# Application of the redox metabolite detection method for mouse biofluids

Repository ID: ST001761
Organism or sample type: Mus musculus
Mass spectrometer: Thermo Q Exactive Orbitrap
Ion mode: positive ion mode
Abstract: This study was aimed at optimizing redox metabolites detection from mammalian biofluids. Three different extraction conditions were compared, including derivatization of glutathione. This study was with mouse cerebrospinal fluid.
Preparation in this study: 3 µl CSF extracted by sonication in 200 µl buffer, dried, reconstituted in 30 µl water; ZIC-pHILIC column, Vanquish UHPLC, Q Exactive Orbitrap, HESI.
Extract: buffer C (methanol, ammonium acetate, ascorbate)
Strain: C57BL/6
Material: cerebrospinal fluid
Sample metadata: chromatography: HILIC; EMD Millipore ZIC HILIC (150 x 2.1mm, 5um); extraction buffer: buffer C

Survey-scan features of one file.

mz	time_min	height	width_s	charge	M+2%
130.159	5.77	1.2e6	20	-	-
74.096	5.85	2.2e6	9	-	-
76.076	5.85	1.2e5	20	-	-
118.086	5.92	4.4e5	8	-	-
74.096	5.95	2.5e6	11	-	-
204.123	5.95	3.7e5	20	1	-
106.086	5.95	1.4e5	20	-	-
74.096	6.02	1.8e6	12	-	-
114.091	6.02	4.5e5	6	-	-
137.046	6.02	1.9e5	26	-	-
291.069	6.02	1.1e5	18	-	-
130.159	6.07	2.2e6	23	1	-
139.119	6.10	1.7e6	24	-	-
192.050	6.10	7.9e5	42	-	-
118.086	6.10	7.6e5	15	1	-
92.110	6.10	2.1e5	23	-	-
156.987	6.25	8.7e4	26	-	-
203.102	6.30	1.5e5	18	-	-
181.028	6.33	2.1e5	21	-	-
165.051	6.33	2.0e5	23	1	13
133.032	6.35	1.8e5	15	-	-
156.072	6.40	3.7e6	11	-	-
150.058	6.40	1.2e6	12	1	5
138.048	6.40	1.1e6	9	1	5
211.069	6.40	2.7e5	8	-	-
312.120	6.40	2.0e5	8	-	-
155.069	6.40	1.8e5	9	-	-
158.068	6.40	1.6e5	9	-	-
164.092	6.40	1.2e5	6	-	-
109.063	6.40	9.4e4	11	-	-
189.087	6.43	9.1e5	9	1	-
130.050	6.43	5.0e5	9	-	-
205.097	6.43	2.7e5	21	1	-
188.070	6.43	2.7e5	20	1	-
172.060	6.43	2.5e5	9	-	-
74.096	6.45	2.7e6	5	-	-
114.091	6.45	5.4e5	42	-	-
190.107	6.45	3.1e5	118	-	-
102.055	6.45	1.1e5	32	-	-
138.055	6.45	8.8e4	27	-	-
170.970	6.48	7.3e5	11	-	-
112.050	6.48	2.4e5	23	-	-
318.950	6.48	1.8e5	8	-	-
384.978	6.48	9.9e4	12	-	-
139.050	6.53	3.3e5	11	1	-
244.092	6.55	3.2e5	21	1	-
74.096	6.58	2.2e6	14	-	-
185.165	6.58	1.5e5	36	-	-
74.096	6.70	2.6e6	6	-	-
224.113	6.78	1.2e5	23	-	-
174.998	6.80	7.5e5	21	1	-
451.006	6.80	3.9e5	21	1	-
229.154	6.80	3.3e5	17	1	-
284.196	6.80	1.2e5	44	-	-
282.119	6.80	1.0e5	21	-	-
267.058	6.80	9.2e4	15	-	-
204.087	6.83	1.3e5	53	-	-
340.971	6.83	9.8e4	27	-	-
665.015	6.83	8.9e4	17	1	-
217.082	6.90	1.1e6	14	1	-
199.071	6.90	2.2e5	12	1	-
74.096	6.93	2.7e6	29	-	-
130.159	6.93	8.1e5	14	-	-
114.091	6.98	4.9e5	15	-	-
456.162	7.03	1.1e5	18	1	-
244.079	7.03	9.6e4	42	-	-
130.159	7.08	8.1e5	8	-	-
120.065	7.08	7.0e5	21	1	-
170.092	7.08	3.1e5	18	1	-
124.100	7.10	8.7e5	18	-	-
118.086	7.10	2.5e5	20	-	-
77.091	7.10	1.9e5	18	-	-
128.953	7.13	1.9e5	29	-	-
74.096	7.21	3.4e6	18	-	-
130.159	7.21	9.4e5	18	-	-
263.076	7.28	2.9e5	27	-	-
245.065	7.33	9.0e4	27	-	-
118.123	7.36	1.2e5	24	-	-
208.045	7.38	9.5e5	23	1	-
122.084	7.41	5.7e6	17	-	-
230.027	7.41	2.3e6	23	1	2
225.071	7.41	1.4e6	21	1	-
190.034	7.41	1.2e6	21	1	-
253.103	7.41	4.6e5	23	1	-
144.029	7.41	3.7e5	21	1	-
217.082	7.41	3.2e5	18	1	-
246.001	7.41	2.1e5	23	-	-
116.071	7.41	1.5e5	18	-	-
162.040	7.41	1.2e5	21	-	-
252.009	7.43	2.3e5	24	-	-
121.081	7.43	2.1e5	17	-	-
239.063	7.43	1.0e5	18	-	-
130.067	7.43	1.0e5	9	-	-
145.099	7.46	3.7e5	11	-	-
75.076	7.46	2.2e5	18	-	-
130.159	7.48	8.3e5	14	-	-
114.091	7.51	5.3e5	33	-	-
136.076	7.51	1.6e5	18	-	-
127.076	7.51	9.8e4	20	-	-
156.074	7.51	9.6e4	15	-	-
192.108	7.53	2.5e6	18	-	-
182.081	7.53	8.4e5	18	1	-
174.085	7.53	5.0e5	18	-	-
145.099	7.53	4.8e5	11	-	-
165.054	7.53	2.3e5	20	1	-
130.067	7.53	1.5e5	12	-	-
170.092	7.56	2.1e5	18	1	-
450.022	7.56	9.5e4	21	-	-
74.096	7.58	2.8e6	17	-	-
191.105	7.58	1.6e5	18	-	-
189.123	7.58	1.0e5	17	-	-
236.014	7.66	6.7e5	23	1	-
130.159	7.71	8.6e5	8	-	-
122.081	7.73	3.7e5	18	-	-
422.028	7.73	1.0e5	14	-	-
189.087	7.76	1.0e5	20	-	-
130.159	7.83	7.6e5	6	1	-
278.086	7.88	2.1e5	18	1	-
318.079	7.88	1.4e5	18	-	-
395.017	7.91	2.7e5	21	1	-
148.982	7.93	1.0e5	24	-	-
162.112	7.96	1.5e6	17	1	-
209.003	7.96	7.5e5	23	1	-
203.066	7.98	9.3e5	15	1	-
130.159	7.98	8.1e5	18	-	-
185.056	7.98	3.1e5	15	1	-
225.048	7.98	2.3e5	17	1	-
160.133	7.98	1.2e5	17	-	-
423.012	7.98	1.2e5	29	1	-
167.045	7.98	9.5e4	15	-	-
74.096	8.01	2.8e6	29	-	-
114.091	8.01	5.1e5	20	-	-
237.108	8.01	2.5e5	36	1	-
247.092	8.01	1.3e5	17	-	-
166.053	8.06	1.5e5	15	-	-
172.067	8.08	2.8e5	15	-	-
175.108	8.08	2.7e5	17	1	-
212.095	8.11	1.7e6	86	1	5
181.008	8.11	1.9e5	23	-	-
194.084	8.11	1.1e5	66	-	-
713.066	8.11	9.8e4	17	-	-
202.035	8.13	2.6e5	14	1	-
236.998	8.18	1.5e5	56	-	-
365.173	8.18	8.9e4	12	-	-
189.985	8.21	1.8e5	21	-	-
277.089	8.34	1.2e5	15	-	-
236.014	8.34	9.7e4	21	-	-
205.068	8.39	9.0e5	18	1	-
123.040	8.44	1.3e5	51	1	13
74.096	8.54	2.9e6	24	-	-
255.008	8.56	9.1e4	116	-	-
185.056	8.59	2.2e5	18	-	-
247.030	8.59	8.9e4	17	-	-
203.066	8.61	1.6e6	18	1	-
225.048	8.61	1.2e6	17	1	-
214.032	8.61	1.0e6	44	-	-
263.073	8.61	4.0e5	24	1	-
234.076	8.61	3.0e5	42	-	-
255.058	8.61	9.4e4	20	-	-
261.120	8.61	8.6e4	18	-	-
332.094	8.66	5.4e5	15	1	-
118.079	8.66	2.7e5	6	-	-
274.091	8.66	2.4e5	17	1	-
233.076	8.66	2.3e5	17	-	-
354.076	8.66	1.1e5	15	-	-
165.088	8.69	4.5e6	6	-	-
156.077	8.69	3.6e6	6	-	-
310.113	8.69	5.3e5	15	1	26
292.102	8.69	2.1e5	15	1	-
441.162	8.71	4.2e7	15	1	3
74.096	8.71	3.7e6	20	-	-
307.026	8.71	5.1e5	20	-	-
463.144	8.71	2.8e5	15	1	-
391.101	8.71	2.7e5	17	1	-
120.065	8.74	1.3e6	20	1	-
441.194	8.74	3.2e5	14	1	-
294.109	8.74	2.8e5	14	1	-
175.072	8.74	1.9e5	14	1	-
302.070	8.74	1.2e5	23	-	-
125.076	8.76	7.3e5	20	-	-
114.091	8.76	6.1e5	29	-	-
211.019	8.76	1.3e5	15	-	-
306.029	8.76	1.2e5	20	-	-
187.070	8.76	1.0e5	14	-	-
165.088	8.79	8.1e6	6	-	-
572.232	8.79	1.1e5	6	-	-
164.085	8.81	4.1e5	18	-	-
156.077	8.84	6.2e6	13	1	1
118.079	8.84	1.2e6	17	-	-
110.071	8.84	2.6e5	18	1	-
164.091	8.84	1.9e5	17	-	-
395.049	8.84	1.0e5	9	-	-
221.003	8.86	4.6e5	9	1	-
132.081	8.86	9.9e4	22	-	-
379.071	8.86	9.6e4	9	-	-
419.016	8.86	8.8e4	9	-	-
219.995	8.89	6.3e5	10	1	-
302.994	8.89	2.8e5	9	-	-
281.029	8.89	1.2e5	13	-	-
571.081	8.89	1.0e5	12	-	-
298.039	8.91	2.0e5	12	-	-
403.044	8.91	1.0e5	13	-	-
132.077	8.94	2.0e7	18	1	-
203.052	8.94	3.9e6	13	1	1
232.042	8.94	2.9e6	43	1	2
387.070	8.94	1.2e6	13	1	3
133.080	8.94	7.3e5	16	-	-
244.079	8.94	3.7e5	12	-	-
386.073	8.94	2.9e5	15	-	-
133.074	8.94	1.8e5	18	-	-
141.018	8.96	5.4e5	4	-	-
130.050	8.96	5.0e5	4	-	-
104.070	8.96	3.3e5	54	-	-
382.114	8.96	3.2e5	16	-	-
396.027	8.96	1.4e5	33	-	-
114.066	8.96	1.3e5	15	-	-
233.026	8.96	1.1e5	15	-	-
223.092	8.96	1.1e5	19	-	-
381.118	8.96	9.0e4	10	-	-
74.096	8.99	3.3e6	27	-	-
90.055	8.99	1.3e6	12	1	-
399.012	8.99	5.0e5	22	1	-
566.041	8.99	2.5e5	31	-	-
199.010	8.99	1.1e5	10	-	-
302.047	8.99	9.2e4	13	-	-
258.109	9.01	7.3e5	15	1	-
94.062	9.01	3.5e5	13	-	-
461.016	9.01	2.5e5	24	1	-
180.086	9.01	1.5e5	19	-	-
398.016	9.01	1.2e5	25	-	-
199.021	9.06	2.0e7	18	1	1
148.060	9.06	1.9e6	24	1	-
375.053	9.06	8.9e5	21	1	-
373.037	9.06	6.5e5	21	1	-
214.995	9.06	2.9e5	21	-	-
240.047	9.06	2.8e5	16	-	-
144.982	9.06	2.3e5	135	-	-
742.092	9.06	1.6e5	21	-	-
156.029	9.06	1.6e5	30	-	-
173.055	9.06	1.3e5	39	-	-
351.055	9.06	1.3e5	21	-	-
198.097	9.06	1.1e5	31	-	-
177.039	9.09	1.2e7	15	1	1
383.038	9.09	7.9e6	24	1	3
361.056	9.09	4.0e6	22	1	4
141.018	9.09	2.9e6	15	1	-
192.050	9.09	1.8e6	24	1	-
129.018	9.09	1.7e6	13	1	-
174.040	9.09	1.6e6	34	1	-
276.998	9.09	1.6e6	21	1	-
378.083	9.09	1.5e6	22	-	-
194.066	9.09	1.2e6	15	1	-
84.044	9.09	9.2e5	6	-	-
95.013	9.09	6.6e5	15	1	-
368.082	9.09	5.0e5	18	1	-
210.061	9.09	4.5e5	21	-	-
237.006	9.09	4.2e5	16	-	-
376.037	9.09	4.0e5	16	1	-
743.089	9.09	4.0e5	21	-	-
191.066	9.09	3.2e5	43	-	-
159.029	9.09	2.9e5	13	-	-
209.077	9.09	2.6e5	55	-	-
146.045	9.09	2.5e5	33	-	-
113.023	9.09	2.2e5	15	-	-
372.546	9.09	1.8e5	13	-	-
323.017	9.09	1.7e5	13	-	-
348.070	9.09	1.6e5	12	-	-
85.028	9.09	1.5e5	13	-	-
130.042	9.09	1.3e5	18	-	-
166.071	9.09	1.2e5	22	-	-
368.048	9.09	1.0e5	16	2	-
266.087	9.09	8.7e4	12	-	-
377.087	9.11	3.6e5	22	-	-
148.004	9.11	2.1e5	18	-	-
111.008	9.11	2.0e5	15	-	-
147.068	9.11	1.8e5	16	-	-
468.047	9.11	1.5e5	16	2	-
146.980	9.11	1.3e5	106	-	-
284.028	9.14	8.5e5	18	2	-
255.016	9.14	4.3e5	18	-	-
130.044	9.14	2.3e5	12	-	-
364.055	9.14	1.3e5	12	2	-
375.539	9.14	1.2e5	16	-	-
233.076	9.16	1.3e6	15	1	-
126.022	9.16	1.1e6	16	-	-
360.060	9.16	1.0e6	21	-	-
372.044	9.16	5.5e5	15	-	-
551.072	9.16	3.7e5	22	1	19
435.019	9.16	3.5e5	19	1	-
560.056	9.16	1.5e5	18	-	-
377.028	9.16	1.4e5	22	-	-
394.078	9.16	1.1e5	24	-	-
744.092	9.16	1.0e5	25	-	-
382.042	9.18	1.8e6	24	-	-
391.018	9.18	6.2e5	33	-	-
375.040	9.18	6.1e5	30	-	-
376.539	9.18	1.6e5	16	-	-
575.034	9.18	1.5e5	22	-	-
415.026	9.18	1.3e5	15	-	-
217.129	9.18	1.2e5	13	-	-
550.065	9.18	1.1e5	28	-	-
292.972	9.18	8.9e4	19	-	-
559.055	9.18	8.7e4	25	2	-
567.049	9.21	7.3e5	27	1	8
147.069	9.21	3.6e5	12	-	-
379.086	9.21	2.2e5	22	-	-
147.028	9.21	1.7e5	13	-	-
130.010	9.21	1.5e5	15	-	-
300.539	9.21	9.3e4	19	-	-
258.520	9.21	9.0e4	9	-	-
114.091	9.23	6.7e5	19	-	-
102.055	9.23	2.4e5	22	-	-
147.076	9.26	7.7e7	18	1	1
130.050	9.26	6.6e7	16	1	-
84.044	9.26	2.6e6	10	1	-
171.076	9.26	5.0e5	16	1	-
416.066	9.26	2.2e5	19	1	-
148.080	9.28	4.3e6	18	1	1
281.061	9.28	1.9e5	37	1	-
102.128	9.28	1.7e5	121	-	-
507.125	9.28	8.8e4	12	-	-
101.071	9.31	7.5e5	15	-	-
148.073	9.31	5.7e5	18	-	-
147.081	9.31	3.9e5	15	-	-
130.054	9.31	3.4e5	13	-	-
131.047	9.31	2.3e5	18	-	-
147.123	9.31	1.7e5	16	-	-
256.012	9.31	1.6e5	36	-	-
392.021	9.31	9.7e4	28	-	-
133.061	9.31	9.4e4	15	-	-
263.087	9.33	1.1e6	15	1	-
169.058	9.33	9.7e5	13	1	-
114.091	9.33	6.3e5	51	-	-
130.045	9.33	3.9e5	16	-	-
267.097	9.33	2.1e5	13	-	-
151.048	9.33	1.5e5	12	-	-
581.052	9.33	1.1e5	12	1	-
214.986	9.33	9.9e4	31	-	-
298.039	9.36	1.9e5	15	-	-
130.090	9.36	8.7e4	16	-	-
219.995	9.38	4.4e5	18	-	-
120.044	9.38	1.1e5	18	-	-
302.994	9.41	2.3e5	15	-	-
397.022	9.41	1.2e5	15	-	-
405.020	9.41	1.0e5	18	-	-
191.040	9.41	8.7e4	10	-	-
236.977	9.43	8.7e4	17	-	-
221.003	9.46	8.3e5	16	1	-
412.999	9.46	1.2e5	13	-	-
419.016	9.48	1.5e5	15	-	-
365.105	9.48	1.3e5	18	-	-
237.108	9.53	2.4e5	33	-	-
234.077	9.53	1.5e5	39	-	-
384.114	9.53	9.8e4	14	-	-
180.086	9.53	9.7e4	24	-	-
435.011	9.58	1.2e5	20	-	-
227.114	9.66	6.4e5	15	1	-
139.123	9.66	3.4e5	30	-	-
436.341	9.66	9.2e4	93	-	-
74.096	9.68	4.0e6	26	-	-
162.076	9.68	4.2e5	20	1	-
342.139	9.68	1.4e5	6	-	-
132.077	9.68	1.2e5	6	-	-
111.092	9.68	1.0e5	74	-	-
448.363	9.68	9.1e4	82	1	-
154.074	9.71	1.2e6	15	-	-
106.050	9.71	2.5e5	14	-	-
136.064	9.71	2.1e5	14	-	-
110.057	9.71	1.1e5	15	-	-
304.063	9.73	1.2e5	38	-	-
128.953	9.73	9.7e4	15	-	-
285.069	9.78	3.7e5	15	1	-
193.008	9.78	1.2e5	39	-	-
139.123	9.81	3.7e5	65	-	-
544.457	9.81	2.0e5	123	-	-
198.085	9.81	1.5e5	12	-	-
113.107	9.81	1.4e5	101	-	-
210.196	9.81	1.0e5	72	-	-
464.373	9.81	9.7e4	89	-	-
407.269	9.81	9.5e4	90	-	-
263.087	9.86	1.1e6	20	1	-
451.007	9.86	2.1e5	26	1	-
139.055	9.88	4.0e5	14	-	-
184.073	9.88	2.7e5	17	-	-
399.144	9.88	9.3e4	15	1	-
284.196	9.91	9.1e4	75	-	-
159.076	9.93	6.9e5	16	1	-
156.987	9.93	1.9e5	55	-	-
176.103	9.96	9.1e5	16	1	-
236.998	9.96	2.6e5	66	-	-
473.189	9.96	1.7e5	13	1	-
182.165	9.98	9.9e4	78	-	-
174.998	10.01	3.8e5	48	-	-
469.017	10.01	1.4e5	41	-	-
74.096	10.05	3.7e6	10	-	-
241.129	10.05	8.2e5	17	1	-
156.077	10.05	7.7e5	17	1	4
255.008	10.05	6.8e5	41	-	-
165.087	10.05	5.7e5	8	-	-
130.050	10.05	4.3e5	42	-	-
